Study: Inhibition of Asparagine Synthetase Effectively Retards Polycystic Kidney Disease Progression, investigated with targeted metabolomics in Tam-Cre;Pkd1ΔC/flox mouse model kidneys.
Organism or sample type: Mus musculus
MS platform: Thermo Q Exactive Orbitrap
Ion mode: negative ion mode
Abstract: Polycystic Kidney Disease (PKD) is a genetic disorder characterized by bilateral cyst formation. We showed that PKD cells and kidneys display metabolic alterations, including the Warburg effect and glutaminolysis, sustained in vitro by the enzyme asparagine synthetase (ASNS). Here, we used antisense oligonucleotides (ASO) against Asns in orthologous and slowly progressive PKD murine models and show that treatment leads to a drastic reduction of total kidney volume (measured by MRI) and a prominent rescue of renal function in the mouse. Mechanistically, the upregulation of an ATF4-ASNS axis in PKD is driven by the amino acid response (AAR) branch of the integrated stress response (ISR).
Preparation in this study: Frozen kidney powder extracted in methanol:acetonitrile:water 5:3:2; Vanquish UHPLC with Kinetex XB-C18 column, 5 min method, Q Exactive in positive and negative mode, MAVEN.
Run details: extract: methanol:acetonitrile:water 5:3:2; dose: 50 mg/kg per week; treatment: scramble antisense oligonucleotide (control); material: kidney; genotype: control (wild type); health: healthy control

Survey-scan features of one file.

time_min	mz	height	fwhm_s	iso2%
2.39	611.384	2.5e5	29	-
2.39	368.193	1.2e5	3	-
2.39	487.419	8.4e4	5	-
2.39	406.307	7.9e4	4	-
2.39	737.495	6.4e4	5	-
2.39	580.360	6.1e4	5	-
2.40	389.322	5.6e5	11	-
2.40	173.046	5.5e5	20	-
2.40	85.725	2.8e5	2	-
2.40	295.228	2.3e5	2	-
2.40	375.278	1.6e5	16	-
2.40	779.590	1.1e5	3	-
2.40	390.295	9.7e4	1	-
2.40	221.082	9.3e4	3	-
2.40	481.302	7.4e4	13	-
2.40	270.216	6.7e4	2	-
2.40	725.995	6.6e4	2	-
2.40	816.576	6.3e4	4	-
2.40	341.167	6.0e4	1	-
2.41	775.550	3.1e5	8	-
2.41	136.863	2.2e5	8	-
2.41	525.201	1.4e5	15	-
2.41	241.072	1.4e5	6	-
2.41	85.836	9.6e4	2	-
2.41	605.407	8.5e4	4	-
2.41	329.288	3.7e5	28	-
2.41	599.508	9.9e4	3	-
2.41	827.564	9.7e4	8	-
2.41	404.328	8.9e4	11	-
2.42	786.508	6.7e5	3	-
2.42	389.287	1.8e5	5	-
2.42	315.254	1.8e5	2	-
2.42	527.253	9.6e4	11	-
2.42	315.145	6.4e4	5	-
2.42	557.333	1.5e5	1	-
2.42	115.004	1.0e5	28	-
2.42	760.492	1.3e5	10	-
2.43	902.521	7.4e4	8	-
2.43	65.015	6.3e4	5	-
2.43	673.563	5.2e5	1	-
2.43	607.443	2.0e5	1	-
2.43	71.014	1.5e5	14	-
2.43	565.341	1.4e5	1	-
2.43	333.220	1.1e5	2	-
2.43	557.497	6.3e4	1	-
2.44	807.502	1.7e5	3	-
2.44	159.942	1.3e5	7	-
2.44	347.172	9.5e4	1	-
2.44	743.487	9.2e4	4	-
2.44	551.362	8.8e4	2	-
2.44	799.540	8.1e4	2	-
2.44	443.259	7.7e4	11	-
2.44	415.270	7.2e4	2	-
2.44	840.532	7.2e4	4	-
2.44	838.560	6.9e4	8	-
2.44	119.976	6.7e4	8	-
2.44	723.478	6.6e4	2	-
2.44	361.187	2.0e5	2	-
2.44	301.166	1.4e5	1	-
2.44	603.448	8.4e4	2	-
2.44	737.495	7.0e4	8	-
2.44	417.268	6.2e4	3	-
2.44	425.328	6.1e4	2	-
2.44	406.308	6.1e4	2	-
2.44	313.079	6.1e4	4	-
2.45	145.051	2.7e5	1	-
2.45	631.498	9.2e4	3	-
2.45	89.024	2.5e5	27	-
2.45	627.539	1.5e5	2	-
2.45	185.046	8.4e4	4	-
2.46	447.064	6.8e5	1	22
2.46	797.534	3.9e5	3	-
2.46	429.213	3.7e5	3	-
2.46	160.937	1.2e5	6	-
2.46	330.292	8.4e4	4	-
2.46	446.242	7.1e4	4	-
2.46	169.051	6.3e4	4	-
2.46	185.118	6.2e4	2	-
2.46	136.863	1.8e5	4	-
2.46	257.103	1.0e5	4	-
2.46	922.491	1.0e5	9	-
2.46	761.496	9.2e4	9	-
2.46	305.179	8.9e4	5	-
2.46	589.469	7.5e4	2	-
2.46	169.087	7.0e4	6	-
2.47	116.932	3.0e5	2	-
2.47	269.212	3.1e5	2	-
2.47	538.377	6.0e4	4	-
2.48	429.286	2.8e5	1	-
2.48	84.724	2.2e5	3	-
2.48	629.497	2.0e5	1	-
2.48	369.301	1.9e5	2	-
2.48	408.269	1.4e5	4	-
2.48	737.475	1.0e5	5	-
2.48	84.835	9.1e4	3	-
2.48	747.565	7.9e4	15	-
2.48	725.494	7.7e4	3	-
2.48	862.433	7.4e4	3	-
2.48	146.035	7.1e4	3	-
2.48	161.046	6.1e4	4	-
